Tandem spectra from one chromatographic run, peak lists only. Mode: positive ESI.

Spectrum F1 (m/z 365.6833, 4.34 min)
110.0689 / 43%
120.0793 / 100%
121.0826 / 9%
129.1011 / 15%
164.0929 / 78%
165.0970 / 15%
185.1648 / 8%
192.0936 / 8%
199.1045 / 7%
220.0873 / 21%
223.1538 / 13%
226.1535 / 7%
244.1649 / 7%
295.1495 / 9%

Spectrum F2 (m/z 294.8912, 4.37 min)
110.0697 / 24%
116.0692 / 11%
120.0796 / 19%
143.1178 / 5%
164.0926 / 100%
165.0962 / 8%
180.1135 / 5%
183.1498 / 7%
191.0857 / 5%
192.0924 / 21%
203.0860 / 6%
205.0998 / 5%
220.0877 / 46%
235.1111 / 9%

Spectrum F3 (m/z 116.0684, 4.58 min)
95.0486 / 14%
102.0459 / 24%
103.0525 / 100%
105.0412 / 6%
114.0877 / 15%

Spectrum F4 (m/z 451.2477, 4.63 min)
99.0897 / 2%
128.1056 / 11%
156.1009 / 4%
160.0609 / 3%
164.0930 / 100%
165.0955 / 8%
245.1485 / 2%
269.1492 / 13%
270.1526 / 2%
287.1599 / 36%
288.1638 / 6%
411.2971 / 4%
429.3067 / 6%
447.3210 / 2%

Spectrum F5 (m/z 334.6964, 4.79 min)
110.0691 / 87%
116.0693 / 100%
117.0709 / 19%
120.0533 / 28%
120.0791 / 77%
129.0998 / 28%
130.0489 / 21%
164.0923 / 21%
166.0616 / 28%
167.0926 / 25%
202.1093 / 25%
225.0971 / 30%
239.1128 / 42%
244.1326 / 20%

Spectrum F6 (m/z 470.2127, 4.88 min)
110.0706 / 7%
116.0688 / 9%
120.0797 / 10%
129.1005 / 9%
146.0951 / 51%
160.0605 / 9%
164.0929 / 26%
169.1331 / 8%
183.1482 / 8%
226.1554 / 7%
239.1748 / 11%
305.1496 / 100%
306.1531 / 19%
466.2648 / 9%

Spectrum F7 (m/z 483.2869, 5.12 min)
183.1491 / 9%
211.1441 / 12%
215.1388 / 100%
216.1420 / 12%
308.1964 / 5%
316.1867 / 9%
367.2161 / 4%
376.2226 / 3%
409.2434 / 3%
417.7404 / 7%
421.2794 / 3%
474.2817 / 10%
474.7819 / 5%
483.2876 / 6%

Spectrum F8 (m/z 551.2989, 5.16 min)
200.1387 / 60%
201.1440 / 13%
213.1235 / 9%
215.1383 / 53%
228.1339 / 39%
250.1148 / 10%
326.2065 / 34%
341.7697 / 27%
360.1943 / 13%
437.7355 / 100%
438.2374 / 45%
438.7386 / 19%
540.9145 / 9%
551.2992 / 25%

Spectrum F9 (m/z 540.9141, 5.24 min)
183.1131 / 5%
200.1391 / 50%
201.1412 / 5%
211.1438 / 5%
215.1387 / 100%
216.1414 / 12%
228.1336 / 23%
308.1973 / 7%
316.1862 / 10%
417.7394 / 11%
418.2401 / 6%
426.7456 / 7%
427.2491 / 5%
537.3038 / 5%

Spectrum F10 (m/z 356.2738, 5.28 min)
116.0687 / 13%
120.0787 / 3%
129.1021 / 4%
155.1045 / 36%
169.1029 / 12%
183.1242 / 5%
223.1189 / 5%
229.1543 / 100%
230.1578 / 15%
240.1454 / 21%
291.1638 / 20%
337.1983 / 4%
350.2706 / 7%
356.2748 / 22%

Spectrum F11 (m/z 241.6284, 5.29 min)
103.0522 / 10%
104.0567 / 1%
105.0689 / 2%
120.0794 / 62%
121.0824 / 4%
129.1013 / 1%
160.1122 / 7%
164.0931 / 100%
165.0959 / 5%
172.0946 / 1%

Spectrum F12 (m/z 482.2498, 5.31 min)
110.0695 / 8%
116.0694 / 14%
120.0791 / 14%
160.0608 / 9%
160.1117 / 56%
164.0929 / 32%
169.1310 / 9%
183.1504 / 9%
211.1442 / 13%
215.1389 / 43%
319.1652 / 100%
320.1675 / 16%
376.9467 / 11%
482.2488 / 14%

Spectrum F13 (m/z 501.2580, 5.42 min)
116.0690 / 77%
133.0595 / 6%
136.0746 / 16%
173.1278 / 7%
213.0863 / 8%
215.1386 / 12%
230.1132 / 100%
231.1158 / 11%
233.1279 / 7%
261.1224 / 8%
337.2229 / 8%
358.1348 / 6%
365.2190 / 8%
376.1887 / 6%

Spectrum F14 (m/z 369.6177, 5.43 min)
109.0996 / 17%
116.0691 / 29%
129.1008 / 84%
130.1049 / 15%
257.1971 / 25%
294.8919 / 26%
295.2263 / 24%
321.2472 / 14%
359.9488 / 26%
360.2788 / 24%
363.9464 / 46%
364.2811 / 30%
365.9528 / 100%
366.2860 / 77%

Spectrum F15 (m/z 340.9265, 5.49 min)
110.0696 / 62%
116.0692 / 40%
129.1014 / 6%
138.0650 / 6%
178.1335 / 5%
183.1492 / 8%
217.1491 / 7%
223.1553 / 44%
224.1593 / 5%
229.1544 / 100%
230.1579 / 8%
251.1499 / 91%
252.1526 / 8%
340.9257 / 5%

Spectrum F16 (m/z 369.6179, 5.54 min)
95.0838 / 21%
109.0999 / 16%
129.1009 / 80%
257.1974 / 30%
289.2165 / 9%
294.8925 / 36%
295.2264 / 18%
310.2736 / 23%
357.9397 / 20%
358.2733 / 15%
363.9474 / 100%
364.2808 / 39%
365.9514 / 20%
366.2861 / 11%

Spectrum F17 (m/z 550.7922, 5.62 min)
136.0744 / 7%
213.0868 / 6%
217.1337 / 4%
230.1134 / 100%
231.1164 / 10%
235.1437 / 12%
245.1283 / 5%
263.1389 / 9%
337.2229 / 11%
360.1910 / 3%
365.2176 / 13%
419.7270 / 7%
546.9149 / 8%
547.4163 / 6%

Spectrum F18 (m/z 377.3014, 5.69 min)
114.0898 / 14%
142.0850 / 32%
150.1287 / 10%
185.1647 / 12%
196.1332 / 25%
202.1914 / 48%
213.1596 / 19%
220.1674 / 77%
276.7095 / 100%
277.2114 / 34%
326.2434 / 89%
327.2464 / 15%
333.2516 / 66%
333.7532 / 23%

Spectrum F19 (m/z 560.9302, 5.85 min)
129.1009 / 9%
229.1548 / 2%
230.1136 / 9%
245.1128 / 3%
257.1964 / 3%
263.1382 / 3%
324.2894 / 3%
365.2175 / 3%
370.2884 / 4%
385.2933 / 6%
385.7939 / 2%
554.9307 / 7%
555.4324 / 4%
560.9311 / 100%

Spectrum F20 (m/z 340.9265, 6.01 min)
95.0834 / 18%
116.0696 / 17%
120.0794 / 100%
121.0825 / 19%
129.1014 / 59%
132.1006 / 56%
139.0849 / 53%
171.1498 / 21%
183.1306 / 22%
195.1120 / 22%
199.1425 / 26%
257.1966 / 21%
290.2197 / 30%
340.9255 / 71%

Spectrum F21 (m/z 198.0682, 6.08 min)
95.0824 / 18%
100.0734 / 24%
107.0490 / 15%
117.9337 / 16%
135.0426 / 22%
139.0851 / 18%
142.1583 / 51%
154.0643 / 34%
155.0683 / 14%
169.0763 / 34%
173.0286 / 21%
181.0753 / 86%
182.0834 / 100%
183.0889 / 30%

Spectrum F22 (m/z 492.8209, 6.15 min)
116.0691 / 100%
174.1274 / 9%
211.1443 / 8%
260.1823 / 8%
316.2222 / 22%
330.2213 / 24%
333.1812 / 37%
378.9612 / 28%
379.2969 / 17%
385.2926 / 8%
421.2941 / 8%
435.2898 / 15%
435.7932 / 8%
492.8213 / 43%

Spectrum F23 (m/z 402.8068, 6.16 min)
100.1103 / 26%
114.0898 / 58%
128.1057 / 24%
142.0852 / 100%
156.1008 / 34%
185.1642 / 32%
213.1596 / 41%
227.1760 / 20%
244.2133 / 18%
299.2439 / 14%
326.2435 / 78%
340.2596 / 41%
357.2971 / 27%
378.9615 / 14%

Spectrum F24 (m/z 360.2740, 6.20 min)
95.0842 / 7%
107.0839 / 2%
116.0695 / 4%
129.1011 / 19%
257.1969 / 9%
282.2407 / 4%
289.2173 / 2%
294.8929 / 7%
295.2249 / 3%
348.9297 / 3%
354.2704 / 19%
354.9362 / 6%
355.9317 / 2%
360.2747 / 100%

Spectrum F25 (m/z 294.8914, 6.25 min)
95.0838 / 27%
109.0994 / 11%
115.0852 / 28%
129.1010 / 100%
130.1044 / 9%
195.1483 / 7%
222.1597 / 8%
240.1705 / 7%
243.1807 / 9%
257.1970 / 45%
289.2166 / 8%
290.2199 / 28%
294.8918 / 40%

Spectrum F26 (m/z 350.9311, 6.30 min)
109.0999 / 19%
127.1104 / 100%
129.1006 / 29%
207.1017 / 22%
213.1593 / 17%
241.1546 / 16%
278.1425 / 26%
332.1895 / 26%
332.6888 / 15%
340.7029 / 29%
341.1965 / 51%
341.6978 / 23%
345.2608 / 13%
350.9315 / 42%

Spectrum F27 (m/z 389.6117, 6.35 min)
120.0792 / 100%
129.1009 / 49%
132.1001 / 59%
188.1429 / 31%
199.1440 / 41%
229.1554 / 34%
277.1537 / 49%
298.2125 / 27%
342.1806 / 42%
365.9523 / 46%
368.9461 / 28%
370.2893 / 28%
374.9492 / 59%
385.2927 / 28%

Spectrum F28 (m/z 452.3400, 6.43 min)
100.1100 / 7%
114.0896 / 24%
142.0849 / 59%
185.1644 / 18%
213.1592 / 30%
225.1705 / 8%
227.1751 / 11%
255.1702 / 15%
326.2434 / 100%
327.2467 / 17%
340.2591 / 35%
348.7781 / 7%
396.8014 / 11%
439.3273 / 9%

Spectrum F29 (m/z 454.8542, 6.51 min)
114.0897 / 24%
142.0852 / 59%
185.1639 / 23%
213.1595 / 34%
227.1753 / 12%
255.1696 / 12%
326.2433 / 100%
327.2466 / 18%
340.2583 / 31%
348.7773 / 9%
396.8016 / 12%
439.3283 / 10%
453.3439 / 8%
454.8557 / 9%

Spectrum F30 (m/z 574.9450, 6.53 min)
116.0693 / 15%
129.1009 / 13%
164.0945 / 7%
213.1209 / 7%
229.1540 / 10%
230.1129 / 7%
295.1625 / 7%
312.1925 / 10%
323.1930 / 10%
385.2928 / 8%
441.8393 / 8%
442.3429 / 11%
572.3760 / 7%
574.9459 / 100%

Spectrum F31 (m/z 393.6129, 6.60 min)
129.1008 / 76%
257.1970 / 30%
304.2246 / 25%
310.2734 / 31%
363.9472 / 46%
369.9522 / 75%
370.2857 / 33%
372.9456 / 28%
373.2798 / 28%
378.9511 / 78%
379.2863 / 69%
385.2918 / 100%
385.7943 / 35%
389.9719 / 35%

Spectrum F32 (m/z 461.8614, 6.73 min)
100.1106 / 14%
114.0902 / 25%
142.0853 / 63%
185.1646 / 17%
213.1593 / 34%
227.1758 / 14%
255.1695 / 11%
326.2433 / 100%
327.2474 / 17%
340.2589 / 44%
355.7870 / 11%
447.2119 / 79%
448.2157 / 13%
461.8596 / 17%

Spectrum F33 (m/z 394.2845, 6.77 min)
129.1006 / 19%
233.1639 / 9%
304.2239 / 8%
364.2870 / 16%
370.2901 / 46%
370.9585 / 9%
373.9522 / 18%
374.2866 / 8%
379.9554 / 32%
380.2910 / 10%
385.2921 / 21%
385.7928 / 9%
390.7763 / 7%
394.2847 / 100%

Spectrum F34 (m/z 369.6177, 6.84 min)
95.0834 / 28%
116.0709 / 17%
129.1013 / 100%
147.1128 / 16%
164.0934 / 18%
257.1966 / 35%
275.2097 / 17%
294.8927 / 23%
362.2724 / 93%
362.7753 / 48%
363.2726 / 18%
363.9448 / 35%
364.2856 / 19%
365.9507 / 21%

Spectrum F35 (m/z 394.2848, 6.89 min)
129.1010 / 25%
257.1959 / 8%
364.2854 / 12%
370.2896 / 45%
370.9591 / 10%
374.2873 / 23%
378.2834 / 9%
379.9551 / 27%
380.2895 / 11%
383.9590 / 9%
385.2932 / 20%
385.7943 / 13%
392.2820 / 23%
394.2849 / 100%

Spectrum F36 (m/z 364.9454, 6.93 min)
95.0842 / 22%
115.0842 / 25%
123.1152 / 20%
129.1011 / 94%
147.0794 / 27%
240.1689 / 13%
257.1960 / 36%
290.2203 / 15%
294.8918 / 23%
346.7045 / 12%
358.9435 / 30%
359.9357 / 16%
360.9426 / 22%
364.9451 / 100%

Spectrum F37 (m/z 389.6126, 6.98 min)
129.1006 / 82%
257.1956 / 24%
312.2876 / 33%
364.2851 / 22%
365.9518 / 52%
366.2864 / 36%
368.9468 / 32%
369.2798 / 33%
370.2890 / 70%
374.9491 / 100%
375.2834 / 61%
378.2846 / 49%
378.7870 / 20%
385.2933 / 43%

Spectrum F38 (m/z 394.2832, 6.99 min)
129.1013 / 27%
304.2242 / 12%
312.2887 / 10%
364.2859 / 27%
370.2901 / 57%
370.9599 / 13%
373.9517 / 15%
374.2888 / 12%
379.9568 / 22%
385.2918 / 30%
390.2825 / 11%
390.7776 / 11%
392.2823 / 10%
394.2849 / 100%

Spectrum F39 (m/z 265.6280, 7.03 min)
95.0832 / 12%
97.0631 / 5%
103.0516 / 21%
110.0703 / 6%
115.0531 / 8%
120.0792 / 59%
129.1001 / 8%
136.0595 / 5%
147.1143 / 6%
164.0930 / 100%
165.0949 / 14%
167.0605 / 8%
191.0849 / 13%
192.0935 / 6%

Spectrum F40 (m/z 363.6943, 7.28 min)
119.0839 / 3%
129.0686 / 15%
147.0792 / 100%
148.0825 / 10%
155.0691 / 13%
159.0446 / 3%
195.0625 / 2%
215.1064 / 7%
232.1331 / 5%
250.1436 / 4%
259.1171 / 3%
281.0993 / 6%
345.1550 / 4%
355.1829 / 3%

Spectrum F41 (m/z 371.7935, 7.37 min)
112.0749 / 16%
127.1117 / 24%
129.1005 / 100%
130.1021 / 14%
132.0999 / 17%
159.0914 / 20%
221.0957 / 17%
241.1543 / 20%
257.1973 / 21%
309.2135 / 12%
363.2783 / 14%
364.2915 / 13%
370.2899 / 39%
371.7935 / 13%

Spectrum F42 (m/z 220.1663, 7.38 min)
101.9478 / 18%
104.0586 / 16%
109.9655 / 13%
118.9190 / 13%
119.0481 / 26%
120.0788 / 62%
129.0688 / 15%
139.0757 / 12%
164.0929 / 100%
165.0686 / 17%
165.0936 / 14%
189.0707 / 15%
191.0848 / 87%
192.0932 / 38%

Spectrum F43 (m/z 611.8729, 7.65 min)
116.0694 / 15%
124.0796 / 15%
133.0833 / 29%
142.0844 / 21%
159.0758 / 13%
187.1066 / 15%
258.1438 / 30%
319.0933 / 13%
326.2432 / 39%
327.2482 / 18%
329.1832 / 26%
371.2278 / 27%
442.2638 / 15%
611.8727 / 100%

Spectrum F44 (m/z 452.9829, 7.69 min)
129.1004 / 10%
210.1493 / 15%
326.2435 / 16%
446.3068 / 15%
446.9796 / 21%
447.3130 / 12%
448.9810 / 24%
449.3177 / 10%
450.2376 / 22%
450.7401 / 12%
450.9827 / 13%
451.2375 / 6%
451.3160 / 9%
452.9840 / 100%

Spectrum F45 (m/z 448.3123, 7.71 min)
129.1009 / 11%
249.0911 / 4%
312.2878 / 5%
326.2430 / 7%
441.9718 / 10%
442.3066 / 10%
442.9756 / 7%
443.3077 / 4%
444.3121 / 5%
444.9748 / 4%
445.6510 / 6%
445.9803 / 7%
446.3096 / 22%
448.3120 / 100%

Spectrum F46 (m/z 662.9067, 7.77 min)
187.1077 / 9%
225.1234 / 13%
243.1335 / 11%
312.2276 / 100%
313.2306 / 24%
314.2066 / 11%
329.1814 / 20%
342.2025 / 39%
343.2048 / 8%
425.3119 / 45%
426.3152 / 16%
442.2657 / 10%
455.2860 / 26%
538.3972 / 17%

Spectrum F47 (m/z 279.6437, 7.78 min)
103.0532 / 6%
120.0792 / 85%
121.0831 / 7%
129.1009 / 7%
164.0931 / 68%
192.0938 / 26%
203.0856 / 15%
205.1006 / 27%
206.1058 / 4%
220.0884 / 100%
221.0905 / 18%
235.1113 / 16%
248.1268 / 5%
263.1061 / 4%

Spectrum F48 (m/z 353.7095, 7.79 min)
127.1102 / 63%
129.1009 / 100%
144.0794 / 89%
150.1282 / 29%
193.1017 / 30%
196.1321 / 38%
213.1599 / 35%
220.1674 / 75%
221.0958 / 30%
249.0909 / 29%
274.1916 / 40%
276.7104 / 40%
326.2431 / 99%
327.2451 / 30%

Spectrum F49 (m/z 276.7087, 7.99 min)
114.0897 / 25%
150.1284 / 79%
174.0544 / 16%
185.1651 / 37%
189.0785 / 37%
192.0930 / 38%
196.1337 / 34%
203.0859 / 17%
205.1017 / 22%
213.1599 / 42%
220.0884 / 100%
220.1110 / 38%
235.1104 / 20%
248.1065 / 70%

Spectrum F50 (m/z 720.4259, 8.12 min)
130.0847 / 4%
133.0847 / 5%
159.0915 / 19%
164.0927 / 18%
249.0912 / 5%
250.1435 / 5%
388.1665 / 6%
405.2021 / 14%
449.2396 / 6%
559.2449 / 9%
560.2501 / 4%
686.3748 / 4%
718.4105 / 4%
720.4286 / 100%

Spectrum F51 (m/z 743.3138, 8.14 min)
124.0791 / 9%
131.0863 / 12%
133.0841 / 20%
146.0927 / 12%
147.1004 / 9%
164.0920 / 14%
177.1124 / 8%
229.1540 / 9%
284.1964 / 14%
473.2754 / 7%
581.2187 / 9%
699.2757 / 8%
741.4624 / 8%
743.3187 / 100%

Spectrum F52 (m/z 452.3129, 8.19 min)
129.1007 / 8%
210.1492 / 5%
310.2733 / 6%
340.2592 / 11%
442.3093 / 4%
442.9800 / 5%
446.3094 / 11%
446.9794 / 10%
447.3119 / 7%
448.2682 / 4%
448.3126 / 33%
448.9820 / 19%
449.3156 / 5%
452.3131 / 100%

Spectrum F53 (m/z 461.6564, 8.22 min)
442.3090 / 20%
446.9813 / 25%
447.3167 / 15%
452.9824 / 16%
453.3206 / 16%
455.6536 / 16%
455.9840 / 13%
457.6543 / 43%
457.9890 / 28%
458.3250 / 18%
458.9887 / 10%
459.3248 / 13%
459.9753 / 11%
461.6558 / 100%

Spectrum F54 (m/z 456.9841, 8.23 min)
100.1102 / 14%
129.1004 / 8%
210.1488 / 21%
340.2591 / 43%
341.2626 / 10%
442.3076 / 15%
447.3128 / 8%
450.9822 / 6%
451.6503 / 7%
452.9822 / 42%
453.3427 / 100%
453.6512 / 14%
454.3463 / 36%
456.9849 / 56%

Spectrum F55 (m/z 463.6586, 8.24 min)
129.1017 / 11%
440.9765 / 10%
446.9817 / 61%
447.3157 / 42%
452.9850 / 10%
453.6528 / 10%
455.9832 / 14%
457.6538 / 17%
457.9924 / 21%
459.9766 / 13%
460.3124 / 14%
461.6567 / 90%
461.9915 / 100%
463.6601 / 32%

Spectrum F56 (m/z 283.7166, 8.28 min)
100.1101 / 33%
114.0899 / 15%
150.1291 / 9%
157.1368 / 15%
185.1629 / 7%
192.0933 / 22%
199.1794 / 7%
203.0857 / 15%
205.0994 / 17%
213.1599 / 7%
220.0880 / 100%
221.0916 / 18%
235.1101 / 13%
240.2321 / 9%

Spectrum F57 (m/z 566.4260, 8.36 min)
102.0659 / 31%
124.0794 / 22%
131.0874 / 19%
133.0849 / 63%
142.0847 / 21%
177.1115 / 23%
210.1485 / 94%
213.1597 / 26%
326.2436 / 100%
327.2438 / 18%
340.2604 / 18%
439.3266 / 19%
453.3426 / 21%
566.4277 / 48%

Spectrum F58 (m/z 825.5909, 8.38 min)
142.0850 / 4%
185.1644 / 4%
196.1328 / 16%
213.1592 / 12%
227.1748 / 2%
326.2433 / 100%
327.2461 / 17%
328.2486 / 2%
439.3268 / 53%
440.3300 / 13%
552.4109 / 25%
553.4141 / 8%
665.4948 / 9%
666.4990 / 4%

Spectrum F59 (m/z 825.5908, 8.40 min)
142.0849 / 4%
185.1649 / 4%
196.1324 / 13%
213.1590 / 12%
227.1743 / 2%
326.2430 / 100%
327.2462 / 17%
328.2486 / 2%
439.3275 / 56%
440.3308 / 15%
552.4111 / 26%
553.4150 / 9%
665.4962 / 10%
666.4986 / 4%

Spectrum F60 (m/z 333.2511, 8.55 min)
114.0896 / 30%
142.0853 / 26%
150.1285 / 30%
185.1643 / 19%
196.1327 / 26%
213.1596 / 26%
220.1673 / 94%
255.1699 / 5%
276.7095 / 52%
277.2113 / 15%
277.7121 / 5%
326.2435 / 100%
327.2462 / 20%
333.2505 / 6%

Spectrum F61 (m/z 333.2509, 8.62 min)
114.0894 / 25%
142.0848 / 23%
150.1285 / 18%
164.1271 / 8%
185.1646 / 14%
196.1334 / 22%
213.1589 / 26%
220.1673 / 88%
227.1756 / 4%
276.7101 / 48%
277.2105 / 13%
326.2432 / 100%
327.2462 / 19%
333.2523 / 4%

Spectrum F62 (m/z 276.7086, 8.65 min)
103.0520 / 7%
120.0788 / 44%
144.0800 / 7%
164.0930 / 54%
165.0979 / 5%
185.1647 / 4%
192.0941 / 31%
203.0849 / 4%
204.0923 / 4%
205.1017 / 13%
213.1585 / 6%
220.0877 / 100%
231.0826 / 4%
235.1101 / 14%

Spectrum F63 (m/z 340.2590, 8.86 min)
100.1103 / 72%
114.0894 / 23%
142.0846 / 16%
157.1369 / 15%
185.1646 / 14%
196.1325 / 13%
210.1477 / 12%
213.1585 / 13%
227.1751 / 100%
265.0859 / 8%
283.7173 / 42%
284.2195 / 16%
326.2433 / 30%
340.2590 / 73%

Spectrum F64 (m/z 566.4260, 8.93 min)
102.0662 / 31%
109.0734 / 21%
124.0796 / 28%
133.0845 / 89%
177.1125 / 39%
196.1329 / 47%
210.1487 / 100%
213.1601 / 24%
326.2428 / 100%
327.2473 / 21%
340.2596 / 33%
437.1936 / 27%
439.3268 / 41%
566.4281 / 65%

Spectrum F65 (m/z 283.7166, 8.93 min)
107.0841 / 5%
115.0530 / 4%
135.0790 / 13%
190.0784 / 4%
191.0854 / 5%
192.0931 / 34%
193.0990 / 7%
203.0847 / 12%
204.0918 / 7%
205.1007 / 20%
206.1062 / 4%
220.0883 / 100%
221.0918 / 15%
235.1124 / 14%

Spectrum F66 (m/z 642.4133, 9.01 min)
102.0653 / 37%
103.0735 / 22%
109.0741 / 18%
124.0785 / 37%
129.0897 / 21%
131.0871 / 28%
133.0846 / 100%
146.0921 / 16%
147.1006 / 14%
153.1000 / 24%
177.1117 / 44%
191.1271 / 21%
197.1286 / 13%
335.1236 / 20%

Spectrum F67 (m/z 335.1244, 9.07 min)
105.0310 / 21%
106.0333 / 14%
129.1004 / 24%
130.1034 / 13%
144.0806 / 13%
164.0919 / 10%
190.1605 / 19%
194.1029 / 22%
195.1089 / 12%
200.1064 / 11%
204.0918 / 14%
208.1099 / 12%
250.0913 / 11%
335.1258 / 100%

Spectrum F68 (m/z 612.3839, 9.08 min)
124.0792 / 33%
133.0845 / 85%
177.1124 / 54%
200.1277 / 52%
232.1293 / 29%
239.1384 / 31%
253.1550 / 54%
271.1650 / 34%
328.2225 / 49%
335.1258 / 46%
356.2172 / 100%
370.2339 / 78%
469.3015 / 96%
512.8259 / 31%

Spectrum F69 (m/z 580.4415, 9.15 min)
100.1099 / 25%
102.0654 / 26%
109.0747 / 27%
124.0793 / 27%
129.0921 / 14%
131.0872 / 23%
133.0845 / 100%
146.0923 / 13%
147.1007 / 22%
177.1109 / 20%
191.1274 / 21%
210.1480 / 30%
340.2584 / 22%
580.4452 / 14%

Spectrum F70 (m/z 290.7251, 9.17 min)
95.0826 / 66%
100.1086 / 100%
101.1143 / 34%
105.0680 / 54%
119.0843 / 45%
120.0801 / 63%
121.0602 / 28%
128.0738 / 31%
129.1041 / 40%
141.0707 / 32%
147.0812 / 26%
157.1370 / 28%
270.2424 / 26%
288.3040 / 26%

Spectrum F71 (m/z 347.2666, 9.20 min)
100.1105 / 100%
101.1128 / 10%
114.0903 / 19%
142.0842 / 15%
198.1472 / 9%
210.1485 / 11%
213.1589 / 15%
224.1626 / 9%
227.1743 / 44%
290.7256 / 33%
291.2279 / 9%
303.1024 / 9%
326.2443 / 21%
340.2599 / 24%

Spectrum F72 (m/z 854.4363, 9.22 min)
133.0841 / 3%
159.0919 / 7%
245.1853 / 5%
326.2437 / 13%
340.2586 / 5%
388.1646 / 5%
437.1926 / 11%
439.3265 / 6%
453.3447 / 4%
741.3587 / 9%
742.3644 / 4%
832.4541 / 5%
833.4647 / 4%
854.4410 / 100%

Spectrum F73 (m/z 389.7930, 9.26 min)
114.0904 / 26%
142.0848 / 64%
185.1655 / 14%
196.1325 / 25%
213.1593 / 21%
220.1664 / 72%
276.7099 / 78%
277.2099 / 29%
326.2443 / 74%
327.2451 / 13%
333.2516 / 100%
333.7534 / 45%
334.2530 / 13%
389.7936 / 36%

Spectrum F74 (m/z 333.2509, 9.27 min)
142.0455 / 31%
142.0850 / 32%
189.0546 / 43%
192.0923 / 35%
213.1601 / 33%
220.0882 / 69%
220.1673 / 100%
221.0974 / 28%
251.0342 / 48%
263.1078 / 28%
276.7087 / 63%
280.1083 / 31%
326.2423 / 69%
327.2502 / 26%

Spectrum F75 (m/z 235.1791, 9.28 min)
105.0321 / 6%
115.0525 / 13%
165.0698 / 7%
189.0695 / 6%
190.0774 / 12%
191.0852 / 72%
192.0918 / 48%
201.0685 / 6%
202.0775 / 100%
203.0841 / 66%
204.0911 / 28%
219.0804 / 32%
220.0879 / 81%
221.0918 / 13%

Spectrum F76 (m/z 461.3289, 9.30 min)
100.1101 / 42%
185.0793 / 100%
220.0864 / 84%
231.0804 / 49%
235.1103 / 42%
290.7275 / 37%
318.0999 / 71%
326.2451 / 56%
327.2496 / 43%
340.2599 / 77%
396.8003 / 65%
440.1480 / 73%
449.1550 / 77%
449.6520 / 53%

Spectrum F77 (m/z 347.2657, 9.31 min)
100.1106 / 22%
114.0895 / 30%
115.0531 / 16%
191.0855 / 37%
192.0928 / 39%
205.0975 / 14%
220.0885 / 100%
220.1662 / 16%
235.1102 / 28%
251.0362 / 56%
253.0300 / 16%
277.0296 / 24%
303.0989 / 66%
326.2459 / 22%

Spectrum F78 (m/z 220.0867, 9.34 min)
115.0525 / 2%
165.0698 / 9%
166.0733 / 1%
189.0695 / 13%
190.0769 / 12%
191.0852 / 100%
192.0915 / 36%
193.0961 / 5%
202.0774 / 1%
203.0849 / 1%
220.0875 / 3%

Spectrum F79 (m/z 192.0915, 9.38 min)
107.0476 / 2%
113.9641 / 1%
115.0523 / 9%
140.0573 / 2%
152.0616 / 4%
153.0652 / 1%
164.0613 / 2%
165.0701 / 43%
166.0737 / 5%
176.0665 / 1%
188.0600 / 1%
189.0700 / 64%
190.0775 / 42%
192.0917 / 100%

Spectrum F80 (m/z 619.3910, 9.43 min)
133.0839 / 31%
172.1329 / 15%
200.1274 / 17%
232.1304 / 30%
253.1548 / 84%
267.1708 / 18%
271.1650 / 46%
342.2391 / 36%
345.2128 / 17%
370.2332 / 100%
371.2369 / 27%
384.2501 / 25%
483.3175 / 64%
484.3175 / 18%

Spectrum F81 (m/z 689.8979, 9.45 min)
133.0846 / 7%
253.1540 / 15%
271.1652 / 9%
342.2385 / 30%
370.2324 / 25%
455.3219 / 15%
483.3172 / 12%
579.3485 / 7%
678.9116 / 20%
679.4109 / 15%
686.8917 / 39%
687.3939 / 28%
687.8962 / 15%
689.9006 / 100%

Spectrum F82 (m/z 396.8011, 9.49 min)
100.1108 / 26%
114.0897 / 36%
142.0862 / 35%
199.1806 / 13%
213.1598 / 14%
220.1664 / 13%
227.1758 / 34%
283.7187 / 79%
284.2159 / 17%
326.2439 / 33%
340.2596 / 100%
340.7637 / 19%
341.2632 / 13%
396.8013 / 24%

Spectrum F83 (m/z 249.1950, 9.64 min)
100.1099 / 24%
103.0526 / 100%
105.0308 / 18%
115.0523 / 51%
131.0468 / 21%
141.0672 / 18%
145.0652 / 18%
155.0592 / 15%
159.0439 / 23%
191.0683 / 50%
202.0771 / 79%
203.0847 / 69%
204.0885 / 15%
231.0789 / 34%

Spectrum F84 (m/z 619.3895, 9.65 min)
102.0658 / 41%
129.1019 / 38%
131.0869 / 52%
133.0840 / 100%
147.1007 / 40%
177.1115 / 55%
196.1329 / 50%
232.1294 / 42%
253.1539 / 69%
267.1700 / 81%
285.1801 / 64%
370.2339 / 78%
384.2502 / 60%
483.3148 / 37%

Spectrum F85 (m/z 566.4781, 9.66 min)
102.0654 / 3%
103.0741 / 4%
109.0722 / 4%
124.0793 / 6%
131.0865 / 3%
133.0843 / 7%
146.0919 / 5%
147.1002 / 4%
177.1115 / 4%
191.1270 / 3%
379.3238 / 4%
465.2850 / 3%
495.4246 / 4%
566.4762 / 100%

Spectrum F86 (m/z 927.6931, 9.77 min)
100.1101 / 28%
196.1329 / 13%
210.1484 / 12%
227.1755 / 9%
326.2436 / 23%
340.2588 / 100%
341.2617 / 19%
354.2745 / 20%
453.3431 / 46%
454.3461 / 14%
467.3584 / 13%
566.4272 / 18%
580.4424 / 10%
693.5254 / 10%

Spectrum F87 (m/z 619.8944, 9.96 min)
102.0642 / 52%
103.0729 / 32%
133.0837 / 43%
143.1161 / 35%
182.1178 / 34%
196.1351 / 40%
232.1278 / 63%
253.1540 / 100%
261.1609 / 29%
271.1635 / 50%
326.2467 / 32%
342.2389 / 35%
345.2158 / 29%
370.2358 / 38%

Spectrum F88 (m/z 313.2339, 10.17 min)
115.0525 / 7%
116.0649 / 2%
131.0515 / 4%
134.0930 / 3%
143.0469 / 4%
164.0935 / 5%
187.0395 / 3%
191.0848 / 16%
203.0858 / 5%
207.0796 / 2%
219.0821 / 5%
229.0630 / 2%
237.0907 / 2%
313.2348 / 100%

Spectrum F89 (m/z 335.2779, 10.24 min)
103.0519 / 66%
104.0488 / 33%
105.0677 / 30%
131.0472 / 73%
178.0754 / 22%
194.0950 / 23%
206.0727 / 48%
207.0791 / 73%
208.1136 / 28%
222.0913 / 28%
224.1057 / 49%
236.1088 / 44%
292.1686 / 100%
293.1756 / 36%

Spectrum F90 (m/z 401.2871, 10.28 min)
97.0999 / 2%
127.0689 / 1%
176.0657 / 2%
212.8667 / 1%
239.2354 / 2%
296.2938 / 100%
296.3370 / 2%
297.2983 / 24%
298.3022 / 5%
303.0357 / 1%
340.6615 / 1%
397.2927 / 1%
399.3076 / 1%
401.2868 / 28%

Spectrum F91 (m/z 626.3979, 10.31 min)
196.1323 / 23%
214.1428 / 27%
232.1300 / 15%
267.1697 / 84%
268.1719 / 13%
285.1808 / 48%
286.1822 / 13%
356.2538 / 31%
384.2484 / 100%
385.2515 / 26%
497.3321 / 55%
498.3361 / 20%
519.8330 / 18%
624.3744 / 14%

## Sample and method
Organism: Xenorhabdus
Instrument: impact
Preparation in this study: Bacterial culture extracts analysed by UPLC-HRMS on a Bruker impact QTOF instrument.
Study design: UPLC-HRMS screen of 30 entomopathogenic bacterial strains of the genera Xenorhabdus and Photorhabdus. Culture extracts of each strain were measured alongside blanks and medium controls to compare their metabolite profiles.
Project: Xenorhabdus Photorhabdus GoetheUni
